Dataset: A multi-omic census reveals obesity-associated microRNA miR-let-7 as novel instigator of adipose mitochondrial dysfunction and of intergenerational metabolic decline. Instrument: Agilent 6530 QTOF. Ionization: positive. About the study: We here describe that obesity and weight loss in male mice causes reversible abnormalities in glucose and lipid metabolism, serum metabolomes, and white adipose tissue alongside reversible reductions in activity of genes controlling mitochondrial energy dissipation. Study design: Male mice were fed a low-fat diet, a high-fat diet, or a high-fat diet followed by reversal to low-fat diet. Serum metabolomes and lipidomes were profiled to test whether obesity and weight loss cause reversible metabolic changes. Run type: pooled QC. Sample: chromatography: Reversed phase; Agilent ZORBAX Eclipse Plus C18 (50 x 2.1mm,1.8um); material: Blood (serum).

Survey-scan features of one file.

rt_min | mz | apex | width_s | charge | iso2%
7.75 | 443.303 | 1.9e3 | 6 | - | -
7.75 | 145.077 | 1.4e3 | 2 | - | -
7.76 | 342.374 | 1.5e3 | 7 | - | -
7.76 | 242.926 | 8.9e2 | 4 | - | -
7.76 | 678.479 | 1.1e3 | 12 | - | -
7.77 | 391.291 | 9.3e2 | 3 | - | -
7.77 | 407.206 | 9.2e2 | 1 | - | -
7.77 | 271.154 | 8.5e2 | 14 | - | -
7.78 | 263.080 | 1.2e3 | 11 | - | -
7.78 | 257.305 | 9.1e2 | 4 | - | -
7.78 | 600.462 | 1.2e3 | 2 | - | -
7.79 | 251.046 | 3.8e3 | 3 | - | -
7.79 | 417.301 | 1.3e3 | 5 | - | -
7.79 | 459.273 | 9.5e2 | 6 | - | -
7.79 | 122.090 | 1.4e3 | 4 | - | -
7.79 | 430.916 | 1.0e3 | 6 | - | -
7.80 | 485.193 | 1.4e3 | 18 | - | -
7.80 | 722.508 | 1.1e3 | 2 | - | -
7.80 | 273.170 | 1.0e3 | 7 | - | -
7.80 | 352.337 | 8.7e2 | 27 | - | -
7.81 | 158.155 | 8.4e2 | 11 | - | -
7.81 | 422.325 | 2.1e3 | 38 | - | -
7.83 | 473.337 | 1.3e3 | 5 | - | -
7.83 | 425.361 | 1.1e3 | 6 | - | -
7.83 | 229.271 | 8.7e2 | 8 | - | -
7.83 | 195.123 | 8.7e2 | 3 | - | -
7.83 | 304.299 | 8.5e2 | 16 | - | -
7.84 | 130.159 | 4.1e3 | 70 | - | -
7.84 | 380.340 | 2.9e3 | 6 | 1 | -
7.84 | 424.364 | 2.8e3 | 6 | - | -
7.84 | 406.204 | 2.0e3 | 16 | - | -
7.84 | 121.171 | 1.2e3 | 8 | - | -
7.84 | 429.316 | 2.4e3 | 5 | - | -
7.85 | 512.416 | 1.8e3 | 6 | - | -
7.85 | 341.267 | 1.7e3 | 5 | - | -
7.86 | 732.548 | 1.1e3 | 3 | 1 | -
7.86 | 459.280 | 8.3e2 | 3 | - | -
7.86 | 420.216 | 3.6e3 | 1 | - | -
7.86 | 436.190 | 1.3e3 | 2 | - | -
7.86 | 363.312 | 1.1e3 | 6 | - | -
7.87 | 385.291 | 2.9e3 | 5 | - | -
7.87 | 65.019 | 1.0e3 | 6 | - | -
7.87 | 257.303 | 9.7e2 | 9 | - | -
7.87 | 430.916 | 9.3e2 | 9 | - | -
7.87 | 342.373 | 1.8e3 | 9 | - | -
7.87 | 688.522 | 1.7e3 | 3 | - | -
7.87 | 64.081 | 9.9e2 | 12 | - | -
7.87 | 766.538 | 8.9e2 | 3 | - | -
7.88 | 103.131 | 1.2e3 | 10 | - | -
7.88 | 381.343 | 8.5e2 | 2 | - | -
7.88 | 861.615 | 8.5e2 | 6 | - | -
7.88 | 448.346 | 8.4e2 | 6 | - | -
7.89 | 443.308 | 1.8e3 | 10 | - | -
7.89 | 336.310 | 1.4e3 | 6 | - | -
7.89 | 455.312 | 1.1e3 | 3 | - | -
7.89 | 178.124 | 8.6e2 | 8 | - | -
7.89 | 341.271 | 1.2e3 | 3 | - | -
7.90 | 644.494 | 2.2e3 | 3 | 1 | -
7.90 | 355.281 | 1.0e3 | 10 | - | -
7.91 | 362.924 | 9.2e2 | 8 | - | -
7.91 | 273.225 | 1.9e3 | 3 | - | -
7.91 | 605.423 | 1.1e3 | 2 | - | -
7.92 | 600.467 | 3.3e3 | 3 | 1 | -
7.92 | 64.081 | 9.7e2 | 5 | - | -
7.93 | 340.359 | 2.3e3 | 8 | - | -
7.93 | 417.294 | 1.2e3 | 3 | - | -
7.93 | 861.606 | 8.9e2 | 13 | - | -
7.94 | 556.441 | 3.9e3 | 3 | 1 | -
7.94 | 455.303 | 1.2e3 | 5 | - | -
7.94 | 561.393 | 1.2e3 | 3 | - | -
7.94 | 226.952 | 2.9e3 | 29 | - | -
7.94 | 122.095 | 1.3e3 | 5 | - | -
7.95 | 228.269 | 4.2e3 | 59 | - | -
7.95 | 790.429 | 8.7e2 | 8 | 1 | 71
7.96 | 512.415 | 4.9e3 | 3 | 1 | -
7.96 | 473.342 | 2.7e3 | 2 | - | -
7.96 | 427.247 | 2.5e3 | 3 | 1 | -
7.96 | 434.331 | 2.1e3 | 5 | - | -
7.96 | 517.373 | 1.3e3 | 3 | - | -
7.96 | 256.300 | 4.3e3 | 70 | - | -
7.96 | 501.166 | 1.2e3 | 20 | - | -
7.96 | 121.173 | 1.1e3 | 4 | - | -
7.96 | 360.344 | 8.5e2 | 2 | - | -
7.97 | 405.287 | 1.2e3 | 4 | - | -
7.97 | 445.297 | 1.1e3 | 2 | - | -
7.97 | 297.240 | 1.1e3 | 3 | - | -
7.97 | 429.318 | 4.7e3 | 3 | 1 | -
7.97 | 357.241 | 3.4e3 | 3 | 1 | -
7.97 | 401.265 | 2.5e3 | 3 | - | -
7.97 | 386.292 | 2.2e3 | 3 | - | -
7.97 | 364.320 | 1.2e3 | 2 | - | -
7.97 | 263.077 | 9.9e2 | 9 | - | -
7.98 | 363.310 | 5.3e3 | 3 | - | -
7.99 | 294.177 | 1.4e3 | 2 | - | -
7.99 | 407.334 | 8.8e2 | 2 | - | -
7.99 | 678.479 | 1.3e3 | 10 | - | -
8.00 | 434.335 | 3.4e3 | 12 | - | -
8.00 | 422.322 | 2.7e3 | 14 | - | -
8.00 | 57.071 | 1.9e3 | 11 | - | -
8.00 | 186.981 | 1.0e3 | 10 | - | -
8.00 | 447.346 | 2.9e3 | 18 | - | -
8.00 | 121.140 | 2.4e3 | 33 | - | -
8.00 | 722.503 | 1.2e3 | 17 | 1 | -
8.00 | 615.464 | 1.0e3 | 6 | - | -
8.00 | 438.379 | 9.5e2 | 9 | - | -
8.01 | 480.236 | 2.3e3 | 7 | - | -
8.01 | 276.168 | 2.1e3 | 6 | - | -
8.01 | 114.067 | 1.9e3 | 8 | - | -
8.01 | 427.248 | 1.4e3 | 4 | - | -
8.01 | 143.959 | 9.1e2 | 29 | - | -
8.01 | 663.458 | 8.3e2 | 7 | - | -
8.01 | 184.986 | 1.9e3 | 25 | - | -
8.01 | 350.326 | 1.9e3 | 7 | - | -
8.01 | 130.160 | 1.8e3 | 2 | - | -
8.01 | 417.298 | 1.5e3 | 12 | 1 | -
8.01 | 167.034 | 1.3e3 | 9 | - | -
8.01 | 810.557 | 8.4e2 | 6 | - | -
8.02 | 85.102 | 4.2e3 | 12 | - | -
8.02 | 195.123 | 1.5e3 | 6 | - | -
8.02 | 394.351 | 1.3e3 | 7 | - | -
8.02 | 637.468 | 1.1e3 | 4 | 2 | -
8.02 | 239.152 | 8.7e2 | 5 | - | -
8.02 | 158.153 | 2.8e3 | 2 | - | -
8.02 | 294.181 | 1.4e3 | 3 | - | -
8.02 | 405.295 | 1.3e3 | 4 | - | -
8.02 | 448.352 | 1.2e3 | 7 | - | -
8.02 | 663.448 | 1.2e3 | 12 | - | -
8.03 | 333.297 | 8.5e2 | 4 | - | -
8.04 | 448.347 | 9.0e2 | 7 | - | -
8.04 | 352.341 | 8.7e2 | 4 | - | -
8.05 | 861.619 | 1.1e3 | 2 | - | -
8.05 | 429.311 | 9.5e2 | 3 | - | -
8.05 | 104.108 | 1.2e3 | 3 | - | -
8.06 | 261.130 | 1.3e3 | 8 | - | -
8.06 | 394.347 | 8.3e2 | 4 | - | -
8.06 | 944.993 | 8.3e2 | 10 | - | -
8.07 | 271.153 | 1.1e3 | 5 | - | -
8.07 | 294.178 | 8.7e2 | 3 | - | -
8.09 | 271.150 | 9.6e2 | 5 | - | -
8.10 | 485.191 | 1.7e3 | 17 | - | -
8.10 | 341.267 | 1.2e3 | 4 | - | -
8.12 | 273.164 | 8.6e2 | 3 | - | -
8.13 | 399.308 | 1.4e3 | 8 | - | -
8.13 | 509.281 | 1.2e3 | 6 | 1 | -
8.15 | 770.850 | 1.4e3 | 4 | - | -
8.16 | 121.138 | 1.3e3 | 2 | - | -
8.16 | 457.290 | 1.1e3 | 3 | - | -
8.16 | 294.939 | 2.4e3 | 5 | - | -
8.16 | 838.834 | 1.4e3 | 4 | - | -
8.16 | 906.820 | 1.1e3 | 5 | - | -
8.16 | 216.923 | 1.1e3 | 9 | - | -
8.16 | 974.805 | 1.0e3 | 5 | - | -
8.16 | 352.895 | 9.8e2 | 5 | - | -
8.17 | 430.914 | 3.6e3 | 6 | - | -
8.17 | 498.901 | 3.2e3 | 4 | - | -
8.17 | 634.873 | 1.9e3 | 1 | - | -
8.17 | 702.864 | 1.7e3 | 6 | - | -
8.17 | 293.169 | 1.7e3 | 3 | - | -
8.17 | 997.696 | 1.0e3 | 8 | 1 | -
8.17 | 362.925 | 3.3e3 | 5 | - | -
8.17 | 899.438 | 2.6e3 | 6 | 1 | 38
8.17 | 566.889 | 2.6e3 | 6 | - | -
8.18 | 983.713 | 1.4e3 | 6 | 1 | -
8.18 | 997.681 | 1.1e3 | 3 | - | -
8.18 | 135.002 | 1.1e3 | 3 | - | -
8.18 | 434.329 | 9.4e2 | 3 | - | -
8.18 | 305.159 | 1.1e3 | 4 | - | -
8.18 | 583.876 | 8.8e2 | 3 | - | -
8.19 | 464.890 | 9.6e2 | 2 | - | -
8.19 | 771.484 | 8.3e2 | 4 | - | -
8.19 | 243.942 | 4.6e3 | 2 | - | -
8.19 | 331.095 | 1.7e3 | 2 | - | -
8.19 | 311.926 | 1.3e3 | 2 | - | -
8.19 | 481.880 | 1.2e3 | 2 | - | -
8.19 | 385.180 | 8.6e2 | 7 | - | -
8.20 | 227.123 | 2.8e3 | 14 | - | -
8.20 | 455.304 | 1.9e3 | 6 | 1 | -
8.20 | 413.895 | 1.6e3 | 2 | - | -
8.20 | 311.931 | 1.5e3 | 4 | - | -
8.20 | 413.270 | 9.6e2 | 3 | - | -
8.21 | 175.953 | 3.5e3 | 2 | - | -
8.21 | 260.931 | 3.4e3 | 2 | - | -
8.21 | 277.921 | 3.2e3 | 1 | - | -
8.21 | 181.948 | 2.3e3 | 3 | - | -
8.21 | 575.409 | 1.3e3 | 4 | - | -
8.21 | 351.898 | 1.1e3 | 1 | - | -
8.21 | 247.885 | 1.7e3 | 2 | - | -
8.21 | 685.429 | 8.5e2 | 4 | - | -
8.22 | 531.382 | 1.9e3 | 3 | - | -
8.22 | 619.426 | 1.0e3 | 6 | - | -
8.22 | 318.891 | 9.6e2 | 2 | - | -
8.22 | 250.902 | 8.9e2 | 2 | - | -
8.22 | 576.397 | 8.9e2 | 3 | - | -
8.22 | 532.376 | 8.7e2 | 2 | - | -
8.22 | 399.303 | 3.3e3 | 3 | 1 | -
8.22 | 162.906 | 3.0e3 | 2 | - | -
8.22 | 261.130 | 2.6e3 | 4 | - | -
8.22 | 233.910 | 1.7e3 | 2 | - | -
8.22 | 427.245 | 1.6e3 | 3 | 1 | -
8.22 | 121.140 | 1.3e3 | 3 | - | -
8.22 | 959.958 | 1.0e3 | 3 | - | -
8.22 | 385.173 | 8.8e2 | 2 | - | -
8.23 | 443.320 | 3.8e3 | 2 | 1 | -
8.23 | 82.945 | 3.3e3 | 2 | - | -
8.23 | 355.280 | 3.0e3 | 5 | 1 | -
8.23 | 399.307 | 2.8e3 | 4 | 1 | -
8.23 | 206.892 | 2.1e3 | 1 | - | -
8.23 | 173.077 | 1.2e3 | 3 | - | -
8.23 | 175.950 | 1.2e3 | 2 | - | -
8.23 | 263.077 | 1.2e3 | 4 | - | -
8.23 | 218.918 | 2.0e3 | 1 | - | -
8.23 | 901.421 | 1.9e3 | 2 | 1 | -
8.23 | 284.909 | 1.1e3 | 1 | - | -
8.24 | 379.113 | 4.4e3 | 2 | - | -
8.24 | 352.894 | 3.0e3 | 1 | - | -
8.24 | 447.097 | 2.4e3 | 1 | - | -
8.24 | 488.869 | 2.2e3 | 2 | - | -
8.24 | 135.002 | 1.5e3 | 2 | - | -
8.24 | 343.130 | 4.9e3 | 2 | - | -
8.24 | 104.107 | 2.8e3 | 4 | - | -
8.24 | 194.117 | 2.1e3 | 5 | - | -
8.24 | 515.085 | 1.4e3 | 1 | - | -
8.24 | 760.818 | 1.3e3 | 2 | - | -
8.24 | 896.791 | 1.2e3 | 2 | - | -
8.24 | 692.831 | 1.2e3 | 2 | - | -
8.24 | 983.713 | 1.1e3 | 27 | - | -
8.24 | 118.121 | 1.1e3 | 2 | - | -
8.25 | 479.103 | 1.7e3 | 2 | - | -
8.25 | 556.858 | 1.1e3 | 2 | - | -
8.25 | 615.078 | 9.6e2 | 2 | - | -
8.26 | 411.119 | 1.6e3 | 2 | - | -
8.26 | 547.093 | 9.0e2 | 2 | - | -
8.26 | 1042.801 | 4.1e3 | 3 | 1 | -
8.26 | 975.817 | 1.2e3 | 3 | 1 | -
8.27 | 609.283 | 1.0e3 | 3 | - | -
8.27 | 215.126 | 4.0e3 | 3 | 1 | -
8.28 | 355.152 | 1.8e3 | 2 | - | -
8.28 | 786.823 | 9.6e2 | 7 | - | -
8.28 | 990.786 | 9.3e2 | 7 | - | -
8.28 | 1037.019 | 8.3e2 | 4 | - | -
8.28 | 242.926 | 3.3e3 | 9 | - | -
8.28 | 378.904 | 1.6e3 | 3 | - | -
8.28 | 582.863 | 1.2e3 | 7 | - | -
8.28 | 650.851 | 1.1e3 | 9 | - | -
8.28 | 310.914 | 9.7e2 | 6 | - | -
8.29 | 493.122 | 5.1e3 | 3 | - | -
8.29 | 561.109 | 3.2e3 | 3 | 1 | -
8.29 | 629.097 | 2.6e3 | 3 | 1 | -
8.29 | 765.073 | 1.5e3 | 3 | - | -
8.29 | 514.877 | 1.5e3 | 6 | - | -
8.29 | 833.057 | 1.4e3 | 3 | - | -
8.29 | 901.046 | 1.4e3 | 3 | - | -
8.29 | 969.033 | 1.1e3 | 3 | - | -
8.29 | 922.793 | 1.1e3 | 5 | - | -
8.29 | 691.308 | 1.0e3 | 3 | - | -
8.29 | 854.810 | 9.1e2 | 7 | - | -
8.29 | 378.901 | 1.4e3 | 6 | - | -
8.29 | 718.836 | 9.7e2 | 7 | - | -
8.30 | 697.084 | 2.1e3 | 4 | - | -
8.30 | 446.889 | 1.8e3 | 7 | - | -
8.31 | 149.128 | 1.7e3 | 7 | - | -
8.32 | 399.181 | 2.8e3 | 2 | - | -
8.32 | 339.160 | 1.7e3 | 3 | - | -
8.32 | 106.952 | 8.4e2 | 6 | - | -
8.33 | 421.225 | 2.4e3 | 2 | - | -
8.33 | 273.169 | 2.2e3 | 4 | - | -
8.33 | 439.151 | 3.6e3 | 2 | 1 | -
8.33 | 575.125 | 1.6e3 | 3 | 1 | -
8.33 | 443.206 | 1.5e3 | 3 | - | -
8.33 | 643.114 | 1.2e3 | 3 | 1 | -
8.33 | 336.311 | 1.2e3 | 3 | - | -
8.33 | 711.098 | 1.2e3 | 2 | - | -
8.33 | 145.080 | 1.1e3 | 2 | - | -
8.34 | 130.159 | 5.5e3 | 4 | - | -
8.34 | 507.139 | 2.4e3 | 3 | 1 | -
8.34 | 331.209 | 1.4e3 | 4 | - | -
8.34 | 194.124 | 1.3e3 | 2 | - | -
8.34 | 465.250 | 1.0e3 | 2 | - | -
8.34 | 460.291 | 9.8e2 | 3 | - | -
8.34 | 387.141 | 8.7e2 | 2 | - | -
8.34 | 182.190 | 3.0e3 | 2 | - | -
8.34 | 122.094 | 2.4e3 | 2 | - | -
8.34 | 434.198 | 2.1e3 | 1 | - | -
8.35 | 342.373 | 4.6e3 | 2 | 1 | -
8.35 | 304.300 | 3.8e3 | 2 | 1 | -
8.35 | 200.239 | 1.5e3 | 2 | - | -
8.35 | 274.274 | 2.7e3 | 2 | - | -
8.35 | 298.348 | 1.9e3 | 2 | - | -
8.35 | 478.324 | 1.1e3 | 1 | 1 | -
8.35 | 270.313 | 9.2e2 | 1 | - | -
8.36 | 230.248 | 2.2e3 | 2 | - | -
8.36 | 332.330 | 1.9e3 | 3 | - | -
8.36 | 118.087 | 1.6e3 | 5 | - | -
8.36 | 402.355 | 1.2e3 | 2 | - | -
8.37 | 360.350 | 2.1e3 | 1 | - | -
8.37 | 459.275 | 9.3e2 | 6 | - | -
8.38 | 121.140 | 2.5e3 | 13 | - | -
8.38 | 447.344 | 1.5e3 | 3 | - | -
8.39 | 430.388 | 1.2e3 | 1 | - | -
8.39 | 312.361 | 1.6e3 | 2 | - | -
8.40 | 458.284 | 1.9e3 | 18 | - | -
8.40 | 229.274 | 9.3e2 | 3 | - | -
8.41 | 195.123 | 9.3e2 | 3 | - | -
8.41 | 473.268 | 8.6e2 | 4 | - | -
8.42 | 899.442 | 1.4e3 | 24 | - | -
8.42 | 426.316 | 8.8e2 | 8 | - | -
8.42 | 388.392 | 2.3e3 | 2 | 1 | -
8.42 | 276.170 | 1.2e3 | 7 | - | -
8.43 | 293.175 | 3.9e3 | 68 | - | -
8.43 | 894.481 | 1.3e3 | 9 | - | -
8.43 | 128.151 | 1.1e3 | 8 | - | -
8.44 | 405.298 | 1.1e3 | 8 | - | -
8.44 | 663.450 | 1.0e3 | 15 | - | -
8.44 | 860.613 | 2.1e3 | 27 | - | -
8.44 | 426.310 | 9.0e2 | 5 | - | -
8.44 | 135.004 | 8.8e2 | 6 | - | -
8.44 | 678.474 | 8.4e2 | 13 | - | -
8.45 | 422.323 | 1.9e3 | 7 | - | -
8.45 | 900.444 | 9.0e2 | 27 | - | -
8.45 | 71.086 | 3.8e3 | 64 | - | -
8.45 | 85.102 | 2.8e3 | 52 | - | -
8.45 | 435.326 | 9.8e2 | 8 | - | -
8.46 | 114.067 | 1.5e3 | 16 | - | -
8.46 | 147.985 | 1.1e3 | 4 | - | -
8.46 | 501.160 | 9.2e2 | 7 | - | -
8.46 | 422.326 | 1.8e3 | 31 | - | -
8.46 | 150.029 | 1.2e3 | 3 | - | -
8.46 | 895.489 | 8.6e2 | 15 | - | -
8.48 | 150.026 | 1.4e3 | 11 | - | -
8.48 | 435.333 | 9.2e2 | 11 | - | -
8.48 | 294.183 | 8.6e2 | 5 | - | -
8.48 | 145.078 | 1.6e3 | 2 | - | -
8.48 | 145.112 | 1.0e3 | 1 | - | -
8.49 | 443.309 | 1.3e3 | 13 | - | -
8.49 | 480.238 | 1.4e3 | 6 | - | -
8.49 | 473.279 | 1.0e3 | 5 | - | -
8.49 | 273.167 | 8.4e2 | 13 | - | -
8.50 | 57.071 | 1.4e3 | 11 | - | -
8.50 | 122.092 | 1.4e3 | 10 | - | -
8.50 | 722.504 | 9.5e2 | 12 | 1 | -
8.50 | 455.292 | 2.0e3 | 12 | - | -
8.50 | 861.605 | 8.4e2 | 7 | - | -
8.51 | 810.555 | 8.6e2 | 18 | - | -
8.51 | 263.077 | 1.1e3 | 8 | - | -
8.54 | 217.104 | 1.6e3 | 18 | - | -
8.55 | 249.207 | 1.6e3 | 3 | - | -
8.55 | 195.125 | 9.6e2 | 11 | - | -
8.55 | 227.128 | 1.3e3 | 4 | - | -
8.56 | 271.185 | 2.1e3 | 3 | - | -
8.56 | 100.156 | 1.3e3 | 7 | - | -
8.56 | 997.689 | 1.0e3 | 21 | - | -
8.56 | 360.338 | 9.1e2 | 5 | - | -
8.56 | 147.078 | 8.4e2 | 12 | - | -
8.57 | 122.093 | 1.6e3 | 23 | - | -
8.57 | 257.302 | 1.0e3 | 2 | - | -
8.58 | 114.070 | 1.1e3 | 2 | - | -
8.58 | 229.271 | 1.0e3 | 4 | - | -
8.58 | 294.179 | 9.7e2 | 9 | - | -
8.58 | 145.080 | 2.0e3 | 1 | - | -
8.58 | 405.296 | 1.0e3 | 3 | - | -
8.59 | 501.162 | 1.1e3 | 4 | - | -
8.59 | 770.850 | 9.7e2 | 29 | - | -
8.59 | 121.140 | 2.4e3 | 7 | - | -
8.61 | 443.303 | 1.5e3 | 7 | - | -
8.61 | 766.530 | 1.0e3 | 38 | - | -
8.61 | 770.857 | 9.8e2 | 4 | - | -
8.61 | 557.418 | 8.5e2 | 7 | - | -
8.62 | 702.868 | 1.0e3 | 3 | - | -
8.62 | 448.351 | 8.6e2 | 15 | - | -
8.64 | 455.296 | 1.8e3 | 2 | - | -
8.65 | 485.191 | 1.2e3 | 11 | - | -
8.65 | 391.284 | 1.8e3 | 18 | - | -
8.65 | 242.926 | 1.2e3 | 6 | - | -
8.65 | 435.335 | 9.8e2 | 4 | - | -
8.66 | 899.435 | 1.3e3 | 4 | - | -
8.66 | 276.169 | 1.3e3 | 18 | - | -
8.66 | 158.155 | 9.0e2 | 11 | - | -
8.66 | 147.078 | 8.8e2 | 3 | - | -
8.66 | 261.128 | 1.0e3 | 3 | - | -
8.66 | 103.133 | 9.3e2 | 5 | - | -
8.67 | 257.303 | 1.0e3 | 4 | - | -
8.67 | 331.206 | 9.5e2 | 8 | - | -
8.67 | 722.504 | 9.3e2 | 11 | - | -
8.69 | 121.139 | 2.3e3 | 5 | - | -
8.69 | 443.306 | 1.4e3 | 20 | - | -
8.70 | 114.067 | 1.5e3 | 8 | - | -
8.70 | 294.940 | 1.2e3 | 8 | - | -
8.70 | 438.502 | 1.0e3 | 4 | - | -
8.71 | 468.418 | 2.9e3 | 6 | 1 | -
8.71 | 145.080 | 2.0e3 | 4 | - | -
8.71 | 294.179 | 1.2e3 | 9 | - | -
8.71 | 702.864 | 1.1e3 | 8 | - | -
8.71 | 471.267 | 9.2e2 | 5 | - | -
8.71 | 274.273 | 8.5e2 | 8 | - | -
8.72 | 227.125 | 1.9e3 | 24 | - | -
8.72 | 383.206 | 1.3e3 | 4 | - | -
8.72 | 257.305 | 1.0e3 | 10 | - | -
8.72 | 167.034 | 8.4e2 | 18 | - | -
8.73 | 435.333 | 1.1e3 | 2 | - | -
8.73 | 261.135 | 8.7e2 | 5 | - | -
